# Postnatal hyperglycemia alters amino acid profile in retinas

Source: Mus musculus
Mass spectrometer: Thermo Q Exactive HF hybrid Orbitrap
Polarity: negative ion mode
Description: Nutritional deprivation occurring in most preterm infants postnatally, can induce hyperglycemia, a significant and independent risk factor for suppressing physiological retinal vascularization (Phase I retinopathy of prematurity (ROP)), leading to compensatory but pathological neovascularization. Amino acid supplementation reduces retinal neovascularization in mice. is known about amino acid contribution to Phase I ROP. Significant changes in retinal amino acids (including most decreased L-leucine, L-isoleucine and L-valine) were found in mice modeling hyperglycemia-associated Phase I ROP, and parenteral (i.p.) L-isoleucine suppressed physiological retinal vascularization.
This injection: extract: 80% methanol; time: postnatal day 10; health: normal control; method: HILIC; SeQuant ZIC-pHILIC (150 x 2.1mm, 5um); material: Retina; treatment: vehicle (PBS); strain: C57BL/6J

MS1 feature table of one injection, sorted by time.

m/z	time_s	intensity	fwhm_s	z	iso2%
456.8080	891	7.0e4	13	-	-
106.0398	891	6.9e4	5	-	-
434.8258	891	5.6e4	12	-	-
292.8945	891	5.0e4	11	-	-
276.8417	891	3.8e4	9	-	-
92.0242	891	3.3e4	107	-	-
434.8353	891	2.0e4	17	-	-
450.7908	891	2.0e4	10	-	-
236.8830	891	1.8e4	14	-	-
222.8564	891	1.8e4	17	-	-
443.0203	891	1.6e4	21	-	-
272.9044	891	1.6e4	12	-	-
194.9761	892	1.3e5	12	-	-
196.8843	892	1.3e5	14	-	-
254.8937	892	9.8e4	12	-	-
152.9164	892	4.9e4	26	-	-
330.8414	892	4.6e4	13	-	-
79.9561	892	4.1e4	16	-	-
412.8438	892	3.5e4	10	-	-
232.8737	892	2.7e4	16	-	-
198.9265	892	2.7e4	13	-	-
338.8541	892	2.6e4	14	-	-
260.8390	892	1.9e4	9	-	-
194.8779	893	1.1e5	7	-	-
143.9144	893	4.4e4	23	-	-
175.9359	893	2.5e4	21	-	-
136.9512	893	2.3e4	7	-	-
290.9673	893	1.9e4	12	-	-
91.0053	893	1.8e4	20	-	-
314.8858	893	1.7e4	22	-	-
194.9766	894	8.0e4	8	-	-
238.8907	894	7.4e4	22	-	-
232.8829	894	2.5e4	22	-	-
254.8558	894	1.6e4	11	-	-
358.8405	896	2.1e4	19	-	-
456.8176	896	1.9e4	8	-	-
270.9249	897	9.8e4	9	-	-
336.8677	897	4.8e4	15	-	-
254.9032	897	3.9e4	24	-	-
260.8729	898	2.9e4	13	-	-
360.0240	898	2.5e4	8	-	-
353.8987	898	2.3e4	7	-	-
192.9089	898	1.9e4	16	-	-
216.9181	900	1.1e5	20	-	-
158.9334	900	1.1e5	16	-	-
190.9703	900	8.4e4	4	-	-
293.9968	900	5.4e4	12	-	-
238.9003	900	5.2e4	23	-	-
196.8939	900	4.8e4	10	-	-
314.8952	900	2.3e4	17	-	-
358.8500	900	1.8e4	12	-	-
372.9704	901	1.2e5	7	1	7
191.0658	901	1.1e5	5	-	-
93.0177	901	4.1e4	10	-	-
224.9056	901	3.9e4	29	-	-
371.9742	901	2.9e4	7	-	-
260.8824	901	2.7e4	25	-	-
290.9448	901	2.6e4	10	-	-
254.9906	901	2.0e4	14	-	-
184.9537	901	1.6e4	8	-	-
96.9856	901	1.6e4	33	-	-
262.0564	903	4.4e4	14	-	-
98.9655	903	2.4e4	53	-	-
310.9688	903	2.4e4	17	-	-
336.8772	903	2.1e4	22	-	-
273.9419	903	1.6e4	15	-	-
213.0009	905	6.8e4	37	-	-
332.9602	905	1.7e4	39	-	-
93.0177	907	3.7e4	14	-	-
310.9782	907	2.3e4	31	-	-
205.0345	908	5.2e4	18	1	-
175.0238	908	3.7e4	111	-	-
190.9713	910	1.1e5	14	1	-
604.0702	910	3.6e4	17	1	-
234.9830	910	3.2e4	43	-	-
91.0051	910	1.8e4	29	-	-
96.9510	910	1.6e4	26	-	-
174.9460	911	9.6e4	90	-	-
87.0076	911	6.0e4	80	-	-
194.9455	911	4.1e4	76	-	-
106.0398	911	2.5e4	6	-	-
117.9275	912	4.0e4	33	-	-
254.9129	912	1.6e4	57	-	-
74.0235	914	4.8e4	267	-	-
190.9715	915	9.3e4	7	-	-
462.0668	916	1.8e4	15	-	-
191.0658	919	8.0e4	11	1	-
230.5291	919	2.3e4	15	-	-
91.0364	919	1.7e4	21	-	-
94.9962	920	2.6e4	40	-	-
106.0398	920	2.3e4	5	-	-
404.1307	923	6.2e4	15	1	-
304.0783	923	1.9e4	11	-	-
740.1883	925	3.6e4	14	1	-
369.5897	926	3.4e4	14	2	-
191.0669	927	6.9e4	10	-	-
180.9510	927	3.0e4	115	-	-
94.9630	927	2.5e4	26	-	-
190.9722	929	4.8e4	10	1	-
252.9238	929	2.2e4	72	-	-
238.9098	930	3.0e4	104	-	-
91.0054	930	1.6e4	25	-	-
154.9645	932	3.6e4	13	-	-
216.9277	933	5.9e4	105	-	-
118.9170	933	4.0e4	14	-	-
136.9610	934	4.3e4	115	-	-
422.0873	934	2.1e4	14	-	-
117.0181	936	6.6e4	18	-	-
260.8920	936	3.0e4	108	-	-
161.0081	936	2.6e4	12	-	-
118.9504	939	4.5e4	115	-	-
166.0533	941	9.1e4	124	-	-
152.9260	941	3.1e4	117	-	-
124.0062	944	1.1e5	108	-	-
304.0606	946	3.8e4	14	1	-
338.9884	946	2.5e4	87	-	-
194.9049	947	1.5e5	72	-	-
154.0611	947	2.9e4	110	-	-
195.9049	947	2.2e4	65	-	-
272.8829	947	1.7e4	40	-	-
158.9430	948	1.3e5	112	-	-
236.9208	948	2.1e4	107	-	-
147.0288	950	5.3e4	115	-	-
98.9656	950	2.2e4	60	-	-
94.9625	951	2.6e4	11	-	-
91.0389	951	1.8e4	47	-	-
94.9629	955	2.7e4	13	-	-
208.9339	955	2.2e4	74	-	-
521.9835	959	2.9e4	46	-	-
248.0230	961	8.8e4	18	1	-
165.0395	961	2.5e4	119	-	-
204.0328	961	2.1e4	19	-	-
601.0093	961	1.9e4	14	-	-
579.0275	964	1.0e5	15	1	5
94.9963	964	2.5e4	8	-	-
191.0666	964	2.3e4	18	-	-
190.9726	964	1.5e4	8	-	-
116.9817	965	1.7e4	32	-	-
91.0364	965	1.6e4	25	-	-
196.9280	966	2.9e4	24	-	-
254.0150	966	1.8e4	86	-	-
93.0177	968	3.8e4	14	-	-
240.8702	970	5.2e4	17	-	-
237.8706	970	3.3e4	19	-	-
238.8695	970	3.2e4	17	-	-
242.8723	970	1.7e4	21	-	-
201.1349	972	6.6e4	24	1	-
234.8716	972	2.8e4	18	-	-
106.0398	972	2.4e4	7	-	-
236.8699	972	1.8e4	14	-	-
239.8709	972	1.7e4	21	-	-
93.0177	973	3.7e4	7	-	-
94.9958	973	2.6e4	18	-	-
170.9959	973	1.9e4	89	-	-
232.9241	977	5.8e4	72	-	-
173.9565	980	5.6e4	75	-	-
93.0177	980	3.7e4	6	-	-
313.9307	980	2.9e4	74	-	-
134.9720	984	2.5e4	92	-	-
96.9762	986	8.2e4	44	-	-
328.0459	986	1.6e4	15	-	-
93.0177	987	4.0e4	32	-	-
258.8908	987	2.6e4	101	-	-
94.9963	988	2.7e4	14	-	-
206.9492	988	2.2e4	78	-	-
154.9463	991	7.0e4	75	-	-
264.9080	991	4.0e4	100	-	-
196.9280	991	2.8e4	22	-	-
334.8960	991	1.8e4	49	-	-
224.9152	993	8.4e4	108	-	-
294.9031	993	2.9e4	46	-	-
94.9959	993	2.8e4	18	-	-
196.9347	993	1.7e4	47	-	-
91.0388	993	1.7e4	26	-	-
222.9143	994	6.6e4	80	-	-
328.8790	994	2.3e4	67	-	-
204.9125	994	1.7e4	83	-	-
228.9313	995	9.9e4	80	-	-
192.9187	995	4.1e4	108	-	-
122.9664	997	6.9e4	110	-	-
188.9385	998	9.5e4	88	-	-
194.9389	998	2.0e4	90	-	-
184.9671	1000	8.3e4	97	-	-
330.8798	1000	1.6e4	75	-	-
166.9564	1001	4.7e4	117	-	-
146.9648	1001	3.0e4	31	-	-
156.9420	1002	1.2e5	95	-	-
262.9071	1002	4.0e4	64	-	-
174.9538	1002	3.5e4	75	-	-
280.8730	1002	2.6e4	83	-	-
140.9770	1002	2.1e4	96	-	-
235.9530	1007	1.0e5	79	-	-
462.0029	1012	4.0e4	28	-	-
94.9630	1012	2.5e4	15	-	-
98.9656	1012	2.3e4	17	-	-
96.9761	1013	5.9e4	6	-	-
440.0111	1013	3.4e4	23	-	-
372.0080	1013	2.0e4	22	-	-
461.9929	1013	1.6e4	29	-	-
114.9351	1015	6.4e4	235	-	-
